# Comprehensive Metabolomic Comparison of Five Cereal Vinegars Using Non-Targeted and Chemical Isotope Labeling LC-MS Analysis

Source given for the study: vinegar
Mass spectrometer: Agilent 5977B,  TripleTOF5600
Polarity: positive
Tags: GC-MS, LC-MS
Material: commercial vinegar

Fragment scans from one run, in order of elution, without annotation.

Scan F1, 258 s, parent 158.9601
55.023(41),55.940(712),56.945(190),56.966(42),57.934(170),59.930(130)
71.928(95),72.939(999),115.054(120),117.936(304)

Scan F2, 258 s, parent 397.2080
70.066(603),74.064(74),86.101(120),141.105(51),149.024(53),172.075(113)
181.076(58),183.112(175),183.147(234),187.103(999),211.115(94),213.121(220)
287.093(73),305.056(151),361.140(164),397.206(344)

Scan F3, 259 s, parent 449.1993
134.076(26),178.086(30),230.089(48),231.067(46),241.114(24),244.124(22)
247.165(48),275.149(21),316.166(220),344.151(80),344.175(38),362.172(123)
365.149(34),387.188(62),387.208(22),404.176(20),431.196(45),449.196(999)

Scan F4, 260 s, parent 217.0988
53.044(65),55.057(67),56.052(86),57.061(58),69.071(196),77.036(67)
81.037(208),86.098(999),104.069(65),109.040(80),110.070(67),132.074(118)
145.077(46),155.061(48),171.091(50),199.112(90)

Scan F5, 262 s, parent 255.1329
67.043(128),72.080(48),80.051(66),82.067(542),110.060(999),138.056(344)
167.059(65),186.052(77),209.125(98),223.093(46)

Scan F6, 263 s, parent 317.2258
55.060(100),56.060(75),57.061(44),72.082(999),73.086(276),171.152(298)
172.152(464),181.090(94),183.115(42),197.068(81),197.120(43),199.148(76)
200.150(195),217.153(46),218.152(131),225.115(46),271.102(51),299.142(54)

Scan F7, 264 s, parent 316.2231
55.057(155),72.083(999),171.149(741),199.143(189),217.153(123)

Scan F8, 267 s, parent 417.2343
70.068(190),72.083(492),86.095(235),156.110(189),183.109(240),184.094(137)
189.116(209),189.130(139),197.127(319),201.124(999),215.143(315),229.121(478)
229.154(763),240.115(157),242.074(157),243.136(453),399.166(404),399.214(152)

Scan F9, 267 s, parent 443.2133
70.067(417),84.046(509),86.096(660),102.054(273),129.067(275),130.052(389)
148.059(999),183.116(270),184.062(270),197.125(360),201.077(303),211.147(290)
215.137(751),216.139(523),219.095(944),284.030(288),337.134(392),443.212(389)

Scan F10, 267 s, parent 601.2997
198.132(229),226.116(276),251.111(260),269.126(222),270.112(175),271.108(286)
288.134(377),296.163(166),314.181(171),336.166(177),341.169(250),341.189(214)
376.185(225),425.203(358),486.221(170),504.212(173),583.281(999),583.304(532)

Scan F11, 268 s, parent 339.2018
69.072(99),70.069(434),82.068(211),84.042(164),86.098(326),100.076(999)
116.080(105),120.080(160),131.121(99),138.061(96),146.083(510),166.090(308)
181.100(495),192.102(196),209.092(196),229.135(115),275.135(108),293.149(565)

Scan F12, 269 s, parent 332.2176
56.053(57),69.072(60),70.067(60),72.083(69),74.062(101),85.037(60)
86.097(281),101.073(77),124.113(48),142.127(60),152.115(47),158.092(60)
170.081(69),170.115(143),187.144(999),198.137(61),215.141(147),315.173(119)

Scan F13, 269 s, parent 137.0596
50.017(62),51.025(167),51.030(63),55.060(65),56.967(44),62.983(162)
65.040(364),66.048(625),77.040(256),79.052(260),80.049(183),81.066(79)
94.040(999),95.011(114),95.083(85),122.033(500),137.060(493)

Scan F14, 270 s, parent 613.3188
84.044(57),86.095(84),90.052(65),90.059(80),116.067(107),197.127(999)
225.123(669),296.159(134),300.144(59),300.159(189),314.170(560),329.964(45)
356.052(47),613.326(368)

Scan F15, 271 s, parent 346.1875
56.052(136),69.068(113),70.068(399),72.084(424),86.095(337),86.103(189)
98.985(135),129.066(155),137.062(637),139.068(107),144.097(109),153.096(112)
162.079(116),188.073(560),200.063(257),310.160(999),328.085(164),328.169(411)

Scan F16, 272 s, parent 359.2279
70.067(763),86.096(207),115.092(305),120.080(245),129.067(323),130.047(232)
143.077(194),152.040(251),158.087(205),158.102(256),168.079(316),196.079(512)
197.125(999),212.104(237),217.135(419),267.114(199),295.159(419),341.169(338)

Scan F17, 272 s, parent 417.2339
70.067(285),72.083(71),86.097(117),143.082(47),143.116(105),156.028(85)
158.114(104),161.084(74),161.098(74),185.116(53),210.121(71),228.051(74)
229.155(999),269.107(96),355.208(74),399.123(59),399.142(98),399.188(156)

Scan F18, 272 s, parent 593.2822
90.055(68),99.040(138),136.069(58),136.079(117),147.051(40),165.053(143)
182.081(550),197.126(78),225.110(67),234.106(42),234.120(68),266.993(109)
267.023(127),280.117(999),337.164(61),355.064(220)

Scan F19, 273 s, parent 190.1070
55.057(389),57.061(77),72.083(999),144.102(268)

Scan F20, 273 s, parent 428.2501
70.068(311),85.040(96),86.098(72),141.101(86),150.089(51),166.049(174)
183.078(260),186.126(213),200.102(446),214.121(61),215.141(999),232.123(47)
232.138(47),292.127(71),313.182(147),344.174(260),392.206(124),410.212(63)

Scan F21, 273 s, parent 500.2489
84.044(718),129.065(594),195.077(414),197.125(752),240.095(845),241.093(672)
241.109(457),242.150(728),243.150(621),244.137(535),245.114(999),276.120(398)
302.097(436),352.122(343),352.141(386),353.187(772),368.160(526),369.156(811)

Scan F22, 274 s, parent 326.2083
70.068(999),84.084(100),86.093(56),98.057(72),116.071(79),183.146(290)
211.144(82),216.101(48),229.151(586),230.091(55)

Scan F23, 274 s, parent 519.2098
70.067(174),241.073(46),279.135(999),281.049(88),292.131(70),415.048(46)

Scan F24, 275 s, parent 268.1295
57.073(212),77.039(63),81.028(43),83.063(217),86.102(67),93.046(133)
95.062(129),109.057(94),110.073(999),148.059(58),156.075(522),164.073(77)
180.084(64),181.074(113),222.118(71),222.132(231),250.104(57),268.129(540)

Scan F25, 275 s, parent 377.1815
70.068(561),160.083(200),167.081(435),169.081(257),191.099(219),200.065(224)
212.097(403),241.071(614),243.106(185),244.100(247),246.073(372),263.101(257)
280.137(199),314.149(421),317.151(282),359.152(338),360.166(225),377.184(999)

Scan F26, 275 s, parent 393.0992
70.066(76),120.068(45),121.983(90),150.024(137),151.023(75),202.062(58)
212.040(148),214.048(156),241.031(63),241.048(47),245.108(64),246.112(48)
283.037(289),285.135(69),301.050(999),330.155(55),336.170(56),347.178(57)

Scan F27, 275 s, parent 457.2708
70.067(438),86.096(332),136.070(257),148.069(536),156.116(481),158.090(346)
169.137(536),170.089(215),175.124(873),187.102(226),187.115(150),222.007(246)
231.096(999),255.166(439),271.161(272),271.182(272),284.114(371),310.179(678)

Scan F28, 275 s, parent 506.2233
70.065(135),70.072(101),110.059(127),136.073(235),148.073(49),200.108(457)
221.096(90),228.100(183),231.078(245),244.069(126),317.125(503),320.155(361)
373.135(156),462.232(347),489.208(268),506.218(999)

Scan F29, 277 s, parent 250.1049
70.063(68),130.059(140),132.081(94),162.056(52),204.069(291),232.132(342)
250.108(999)

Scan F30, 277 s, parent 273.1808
56.967(179),71.049(80),72.085(121),72.936(41),74.023(82),99.045(331)
130.088(163),133.073(55),136.109(111),145.079(86),158.068(60),188.977(65)
210.115(999)

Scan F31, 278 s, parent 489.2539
70.067(267),71.068(61),130.049(213),136.077(152),147.080(214),148.079(233)
203.098(111),213.123(724),217.134(100),218.137(200),227.102(47),228.116(63)
240.103(48),244.127(999),245.131(946),246.128(98),326.103(113),392.215(62)

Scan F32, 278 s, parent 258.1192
117.058(91),118.061(85),128.064(82),158.058(68),158.095(68),167.065(62)
173.072(71),184.071(163),184.084(65),186.091(99),186.109(99),198.090(135)
212.079(88),212.106(123),214.093(88),215.103(403),243.099(616),258.116(999)

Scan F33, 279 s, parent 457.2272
70.064(354),72.083(689),86.099(524),116.067(228),148.061(601),149.058(172)
175.119(420),183.111(716),187.117(193),226.126(212),231.090(859),231.105(215)
247.142(999),271.162(116),307.148(124),310.172(249),358.144(401),439.148(444)

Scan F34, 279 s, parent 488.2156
70.067(147),130.048(79),147.076(187),217.131(121),227.100(81),244.128(999)
391.196(87)

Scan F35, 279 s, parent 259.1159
55.057(244),60.957(193),82.981(225),84.040(226),86.098(611),91.052(236)
98.976(246),129.072(187),131.004(942),178.088(330),182.085(999),184.034(335)
186.091(224),188.076(790),188.090(226),200.137(815),213.071(600),244.103(257)

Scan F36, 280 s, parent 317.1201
72.078(341),84.043(221),148.109(326),158.017(269),158.031(303),167.074(277)
174.130(353),184.118(218),186.015(401),195.089(673),206.076(999),218.086(237)
225.137(241),227.052(323),227.091(242),227.113(242),252.052(255),299.101(972)

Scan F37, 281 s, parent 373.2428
73.050(203),86.098(612),121.991(169),130.997(169),157.131(155),199.182(565)
226.120(196),236.115(157),250.985(288),252.966(333),263.067(814),266.999(232)
267.021(130),268.997(677),272.076(168),281.080(332),355.117(999),357.063(236)

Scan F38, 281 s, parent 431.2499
70.066(185),84.046(41),130.087(78),147.077(45),156.103(59),175.114(69)
223.079(47),229.153(999),241.087(65),330.199(43),369.216(40)

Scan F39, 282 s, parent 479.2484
70.067(470),86.096(115),120.077(155),136.072(494),147.047(64),183.148(453)
201.119(75),211.144(217),219.134(209),233.132(283),261.120(527),279.118(147)
279.140(250),279.156(88),316.187(999),374.207(443),443.101(148),461.180(151)

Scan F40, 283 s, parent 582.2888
70.065(44),130.050(49),147.076(133),195.075(44),244.127(999),324.123(71)
339.160(65),358.167(74),369.140(60),436.237(49),565.261(191),582.297(226)

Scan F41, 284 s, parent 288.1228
115.053(115),139.053(106),143.070(129),156.086(75),158.087(90),168.083(93)
169.090(109),172.075(110),182.098(129),183.104(81),196.083(100),200.077(135)
211.098(165),214.111(140),226.079(108),228.098(199),270.116(79),288.121(999)

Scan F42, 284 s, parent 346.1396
72.083(112),86.098(139),97.040(83),130.064(115),137.062(293),143.070(316)
144.080(84),151.036(56),158.095(999),159.104(116),167.070(140),168.079(320)
170.062(96),170.085(118),171.035(82),185.103(100),187.111(67),196.082(49)

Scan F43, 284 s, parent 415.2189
71.051(103),100.077(86),110.070(51),128.071(999),173.092(105),188.073(67)
215.147(117),229.177(74),242.146(76),256.126(392),267.040(80),272.166(61)
284.116(145),318.103(44),329.193(44),397.061(98),397.129(73),398.201(147)

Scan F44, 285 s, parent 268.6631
70.067(867),72.085(275),86.100(580),110.069(703),131.001(396),156.076(999)
162.088(413),166.054(223),167.041(168),177.011(230),184.112(293),191.002(239)
195.108(241),208.095(249),222.116(258),235.111(331),235.127(431),253.125(310)

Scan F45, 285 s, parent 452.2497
72.081(313),99.044(56),110.071(236),156.079(999),166.062(102),170.115(197)
198.116(419),237.126(121),237.139(69),255.146(369),278.186(75),381.186(88)
381.214(88),381.233(66),416.154(46),434.233(188)

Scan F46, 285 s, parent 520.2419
70.067(123),86.099(67),116.069(50),120.079(54),136.075(182),143.116(105)
171.112(347),207.112(70),208.100(68),242.148(378),259.111(59),276.138(57)
279.135(999),306.139(65),360.198(59),377.216(316),405.216(217),520.247(126)

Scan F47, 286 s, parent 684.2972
136.077(268),155.082(98),187.106(474),227.110(105),233.096(186),244.130(197)
250.121(110),261.086(134),278.113(514),341.023(216),355.062(107),363.133(149)
407.191(176),441.176(192),470.201(132),498.196(165),666.303(112),684.300(999)

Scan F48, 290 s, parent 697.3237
144.081(332),197.133(112),217.096(666),218.096(168),240.102(109),257.127(91)
353.180(300),360.149(999),410.186(185),481.126(135),481.157(125),481.201(210)
481.221(205),481.243(350),513.118(93),517.215(104),605.105(101),679.265(101)

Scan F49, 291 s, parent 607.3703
70.068(58),144.080(930),145.084(76),149.027(56),173.088(73),173.098(59)
181.130(69),213.085(50),217.096(999),218.100(166),244.126(106),276.118(60)
320.151(153),369.008(47),373.173(114),391.115(125),589.211(94),589.305(47)

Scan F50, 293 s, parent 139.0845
55.060(98),56.968(364),66.007(321),69.046(365),71.950(74),77.042(270)
82.981(999),83.059(120),95.059(342),110.975(92),121.110(193),123.053(146)
124.063(244),130.996(151)

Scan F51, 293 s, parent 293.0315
56.943(137),70.963(204),72.940(276),73.031(310),91.052(231),100.967(284)
101.943(163),102.947(512),116.967(436),126.947(364),128.964(298),129.005(160)
130.077(138),133.076(186),146.974(999),149.024(197),179.077(486),275.083(134)

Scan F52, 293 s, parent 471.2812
70.067(261),86.098(106),169.078(62),199.166(67),199.172(40),217.099(112)
217.138(105),245.109(999),245.148(45),267.176(93),453.266(81)

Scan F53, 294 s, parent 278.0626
66.986(240),82.984(200),84.046(269),84.997(743),86.095(816),110.975(463)
120.081(722),130.998(335),138.971(604),139.974(867),165.097(470),172.086(865)
185.011(797),186.005(200),186.020(999),189.092(302),233.157(224),260.093(472)

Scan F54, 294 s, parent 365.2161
149.105(46),151.121(110),163.125(80),164.135(56),185.011(80),262.191(999)
308.198(81),365.218(490)

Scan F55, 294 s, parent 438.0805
116.976(134),127.992(70),145.962(116),171.979(108),172.954(54),173.957(72)
173.995(999),178.080(73),216.018(61),217.989(575),231.997(522),262.012(367)
266.110(67),292.019(599),335.108(50),420.066(85),420.189(338),420.229(211)

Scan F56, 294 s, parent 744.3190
70.063(191),130.052(47),147.080(75),233.132(506),240.107(96),244.130(999)
245.111(776),261.127(301),292.123(106),337.142(76),415.167(169),450.205(88)
472.223(90),500.213(46),504.243(139),505.218(558),505.244(349)

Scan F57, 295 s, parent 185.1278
56.052(68),69.072(280),70.069(54),72.046(186),84.997(52),85.040(110)
86.098(999),97.067(55),112.111(273),113.032(155),114.090(150),128.055(48)
140.105(129),143.031(124),157.128(53),157.137(40),185.128(105)

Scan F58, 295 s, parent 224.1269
67.042(67),110.063(293),112.070(54),116.003(82),120.078(45),134.016(118)
165.983(145),176.981(41),179.965(68),189.988(112),190.022(70),191.001(42)
192.001(999),206.066(59),208.033(636),210.021(133),224.131(601)

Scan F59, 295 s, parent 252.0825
72.934(106),79.052(441),118.062(270),135.077(144),135.094(289),180.060(999)
180.072(500)

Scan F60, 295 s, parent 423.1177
70.067(183),96.999(43),110.973(40),130.999(98),138.971(101),183.153(169)
185.011(999),203.024(76),213.123(739),231.014(149),277.057(704),331.070(163)

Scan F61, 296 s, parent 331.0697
84.996(89),86.095(51),96.998(42),98.983(46),110.975(190),130.064(43)
138.969(208),141.020(73),156.986(42),173.998(75),185.011(999),185.128(181)
331.073(246)

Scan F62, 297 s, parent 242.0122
55.936(159),56.945(513),67.058(139),70.959(483),72.939(435),97.968(462)
100.969(999),124.078(142),128.031(264),128.997(169),136.051(50),141.997(101)
156.082(319),156.996(266)

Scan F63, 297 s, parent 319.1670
70.067(432),77.041(202),84.083(316),86.101(160),121.066(189),126.091(999)
128.057(65),129.075(130),154.066(71),162.095(219),171.092(75),172.088(376)
172.106(640),185.013(78),194.082(160),209.083(332),273.159(380),301.124(896)

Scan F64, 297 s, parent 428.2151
70.067(285),86.098(597),129.061(406),145.062(389),166.048(789),170.045(244)
183.078(368),187.079(279),197.124(999),200.106(694),225.123(459),229.160(309)
313.199(511),339.168(344),340.135(376),340.157(533),410.179(275),410.214(413)

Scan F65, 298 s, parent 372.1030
70.069(104),73.050(393),74.052(207),129.054(101),149.045(87),181.132(72)
198.089(200),228.076(107),248.990(84),250.963(85),251.968(924),255.119(114)
266.027(87),266.995(480),268.000(999),282.044(239),355.112(84),356.072(870)

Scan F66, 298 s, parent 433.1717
127.037(67),130.065(68),143.073(80),144.080(999),154.065(211),156.078(130)
171.091(695),182.059(380),187.064(81),221.011(44),241.104(46),255.059(71)
269.089(146),286.128(50),287.129(226),323.096(107),415.159(151),433.168(432)

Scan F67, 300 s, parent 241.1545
70.067(999),91.052(62),122.048(193),149.063(200),150.052(107),150.081(80)
181.069(117),195.078(61),241.153(152)

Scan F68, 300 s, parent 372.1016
70.066(142),72.078(104),73.049(336),74.053(111),130.062(155),178.969(155)
215.128(130),216.141(280),249.993(301),250.967(108),251.967(453),265.018(88)
266.027(100),266.998(444),268.002(921),282.058(228),354.111(102),356.067(999)

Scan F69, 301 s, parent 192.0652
50.018(50),51.025(68),55.940(80),56.945(81),72.938(101),77.039(301)
100.934(239),105.032(97),117.062(77),118.064(155),120.047(52),146.062(999)
174.054(345)

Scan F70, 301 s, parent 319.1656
68.057(63),70.072(385),79.058(205),81.071(138),84.082(739),108.088(160)
126.091(689),128.103(261),190.041(212),256.128(369),273.169(254),274.086(127)
275.141(255),301.122(999),319.164(548)

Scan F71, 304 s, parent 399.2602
70.068(292),86.098(124),144.100(102),157.135(56),169.098(46),169.125(87)
173.092(47),215.137(999),246.072(42),257.187(57),277.122(44)

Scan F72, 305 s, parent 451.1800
70.070(57),178.086(181),219.118(402),247.108(160),271.114(112),293.087(116)
304.107(296),304.123(296),322.124(635),322.141(999),397.221(271),433.181(424)

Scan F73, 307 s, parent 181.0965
53.944(48),56.967(37),70.066(532),72.083(42),79.052(29),80.047(66)
84.040(30),84.050(45),86.095(61),98.056(65),125.069(639),135.064(57)
153.102(222),181.096(999)

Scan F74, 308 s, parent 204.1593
53.041(47),55.054(72),55.059(96),56.965(98),73.064(83),77.037(199)
82.980(88),84.047(89),86.095(999),91.052(355),98.969(64),101.059(65)
130.997(185),132.094(186),161.085(41),186.087(88),186.100(66),188.105(133)
